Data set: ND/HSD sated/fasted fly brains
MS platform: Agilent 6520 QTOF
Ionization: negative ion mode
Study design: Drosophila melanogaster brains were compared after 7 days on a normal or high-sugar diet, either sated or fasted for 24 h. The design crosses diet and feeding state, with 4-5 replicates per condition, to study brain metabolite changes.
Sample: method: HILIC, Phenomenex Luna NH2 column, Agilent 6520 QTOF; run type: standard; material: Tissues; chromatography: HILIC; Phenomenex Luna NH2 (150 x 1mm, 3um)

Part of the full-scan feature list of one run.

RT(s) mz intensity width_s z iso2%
520 312.983 6.4e2 21 - -
520 312.902 5.9e2 26 - -
520 423.090 5.5e2 15 - -
520 152.933 5.2e2 19 - -
521 196.905 8.0e2 30 - -
521 176.928 6.8e2 13 - -
522 336.897 1.2e3 110 - -
522 211.063 5.6e2 42 - -
523 352.856 1.0e3 52 - -
524 365.887 5.1e2 35 - -
525 268.155 8.7e2 18 - -
525 293.892 8.2e2 20 - -
525 121.030 8.1e2 24 - -
525 354.853 7.7e2 46 - -
526 727.993 6.6e2 39 - -
526 250.145 5.1e2 21 - -
527 339.036 6.7e2 7 - -
528 315.254 6.8e2 28 - -
528 706.990 6.6e2 22 - -
529 366.885 9.0e2 38 - -
529 327.010 6.0e2 22 - -
529 274.055 5.4e2 46 - -
529 855.980 5.0e2 20 - -
530 261.056 8.8e2 18 - -
530 272.878 5.8e2 21 - -
531 186.973 1.2e3 38 - -
531 209.931 6.7e2 7 - -
531 98.952 6.5e2 111 - -
531 341.023 5.0e2 15 - -
532 958.971 8.6e2 73 - -
532 138.939 6.2e2 22 - -
532 137.936 5.2e2 67 - -
533 209.068 8.9e2 42 - -
534 177.041 1.2e3 60 - -
534 271.083 6.3e2 29 - -
535 180.994 5.3e2 20 - -
537 133.992 7.4e2 11 - -
537 345.086 5.4e2 15 - -
538 112.979 1.0e3 7 - -
538 212.073 5.9e2 20 - -
538 173.077 5.8e2 36 - -
539 807.991 8.5e2 52 - -
539 286.101 5.9e2 29 - -
539 275.108 5.0e2 13 - -
539 709.940 5.0e2 13 - -
540 120.038 1.1e3 17 - -
540 261.059 1.1e3 10 - -
540 794.015 8.5e2 17 - -
540 212.913 8.2e2 44 - -
540 293.889 7.4e2 21 - -
540 294.886 7.3e2 14 - -
540 274.880 7.0e2 33 - -
540 605.993 6.1e2 12 - -
541 152.935 5.7e2 11 - -
542 112.985 8.0e2 32 - -
542 139.006 7.3e2 29 - -
542 174.058 7.0e2 11 - -
543 253.019 1.0e3 43 - -
543 171.099 6.2e2 12 - -
543 272.881 5.9e2 21 - -
544 194.934 1.2e3 9 - -
544 339.039 6.4e2 13 - -
545 256.236 1.2e3 72 - -
545 214.912 8.7e2 38 - -
545 417.071 6.6e2 6 - -
545 263.047 5.6e2 5 - -
545 254.907 5.0e2 13 - -
545 380.974 4.9e2 30 - -
546 176.981 7.0e2 15 - -
546 280.988 5.1e2 19 - -
548 150.939 9.5e2 25 - -
548 138.936 6.2e2 31 - -
548 176.929 5.1e2 13 - -
549 225.082 5.2e2 10 - -
550 281.248 7.5e2 95 - -
550 134.973 5.9e2 38 - -
550 284.268 5.8e2 28 - -
551 199.171 7.7e2 30 - -
552 391.907 6.7e2 16 - -
552 168.963 6.0e2 12 - -
553 352.035 6.5e2 14 - -
556 270.931 5.0e2 9 - -
557 194.937 1.2e3 34 - -
558 1003.925 5.0e2 21 - -
560 352.853 7.7e2 18 - -
560 212.078 6.3e2 9 - -
560 137.937 4.9e2 14 - -
561 706.995 6.8e2 52 - -
562 120.039 1.0e3 34 - -
562 227.202 8.9e2 90 - -
562 176.982 8.1e2 17 - -
562 214.912 7.3e2 13 - -
562 354.848 7.1e2 9 - -
562 241.216 7.0e2 85 - -
562 268.901 4.9e2 7 - -
563 209.065 7.3e2 14 - -
563 394.976 5.7e2 14 - -
563 209.936 5.2e2 6 - -
564 271.087 6.9e2 30 - -
565 272.877 5.3e2 13 - -
567 194.903 7.4e2 14 - -
567 212.914 6.7e2 8 - -
567 196.903 6.3e2 15 - -
567 341.025 5.6e2 21 - -
567 280.985 5.3e2 6 - -
567 388.815 5.2e2 15 - -
569 444.968 4.9e2 8 - -
570 285.046 1.2e3 76 - -
570 366.888 9.1e2 13 - -
570 274.879 6.8e2 60 - -
571 287.911 8.9e2 34 - -
571 312.988 6.2e2 19 - -
571 134.972 5.3e2 5 - -
572 605.996 7.4e2 18 - -
572 263.044 5.8e2 14 - -
572 112.987 5.8e2 10 - -
572 794.003 5.1e2 13 - -
573 186.973 1.0e3 62 - -
573 284.267 7.7e2 26 - -
573 192.069 6.4e2 16 - -
574 294.889 9.2e2 38 - -
574 268.897 5.6e2 35 - -
575 293.890 7.3e2 50 - -
575 275.107 6.7e2 26 - -
575 173.077 6.0e2 54 - -
575 137.936 5.9e2 33 - -
577 352.857 9.8e2 54 - -
577 270.927 6.3e2 8 - -
578 199.172 7.1e2 26 - -
578 192.955 5.4e2 13 - -
579 370.866 9.8e2 44 - -
579 346.877 6.3e2 6 - -
580 1017.985 5.1e2 44 - -
580 402.995 4.9e2 52 - -
582 261.058 8.8e2 64 - -
582 881.024 5.0e2 36 - -
583 312.900 5.7e2 19 - -
584 235.180 7.5e2 64 - -
584 386.816 4.9e2 37 - -
585 248.041 6.3e2 21 - -
586 248.871 5.0e2 9 - -
587 366.884 1.1e3 25 - -
587 275.105 6.0e2 4 - -
588 135.969 9.1e2 9 - -
588 152.933 6.6e2 18 - -
588 807.987 6.3e2 15 - -
589 209.065 6.8e2 17 - -
589 209.933 6.5e2 58 - -
589 250.978 5.1e2 5 - -
590 192.069 6.1e2 13 - -
590 138.020 5.1e2 13 - -
591 176.927 6.9e2 17 - -
592 271.084 7.0e2 22 - -
593 214.911 8.5e2 4 - -
593 180.992 5.4e2 12 - -
594 313.928 6.0e2 15 - -
594 315.253 5.1e2 35 - -
595 233.043 1.2e3 17 - -
595 311.901 6.4e2 13 - -
595 150.942 5.6e2 22 - -
595 289.908 5.2e2 45 - -
596 287.910 1.1e3 43 - -
596 177.042 1.1e3 77 - -
596 274.054 7.9e2 7 - -
596 336.899 7.9e2 38 - -
596 330.987 6.0e2 17 - -
599 272.878 5.4e2 12 - -
599 346.878 5.3e2 7 - -
601 256.234 9.4e2 18 - -
602 366.888 8.8e2 11 - -
602 119.975 5.5e2 51 - -
603 807.989 6.6e2 36 - -
603 293.890 6.1e2 19 - -
603 284.268 5.3e2 5 - -
604 214.915 8.6e2 8 - -
604 346.875 5.5e2 5 - -
605 138.940 7.2e2 26 - -
605 139.008 5.2e2 14 - -
605 134.971 5.1e2 12 - -
609 230.989 5.6e2 30 - -
610 176.982 7.9e2 42 - -
610 199.170 7.2e2 20 - -
610 881.022 5.6e2 26 - -
611 212.912 6.6e2 34 - -
611 315.254 5.2e2 27 - -
611 230.913 5.0e2 10 - -
611 130.994 4.9e2 5 - -
612 196.904 7.1e2 26 - -
612 156.988 6.7e2 12 - -
612 152.930 6.2e2 16 - -
612 254.903 5.1e2 31 - -
613 212.916 7.0e2 8 - -
613 268.898 5.8e2 5 - -
614 214.916 8.2e2 5 - -
614 330.977 5.9e2 6 - -
614 174.056 4.9e2 6 - -
615 327.013 8.8e2 31 - -
616 274.050 7.8e2 4 - -
616 695.312 5.4e2 14 - -
617 1042.041 6.3e2 20 - -
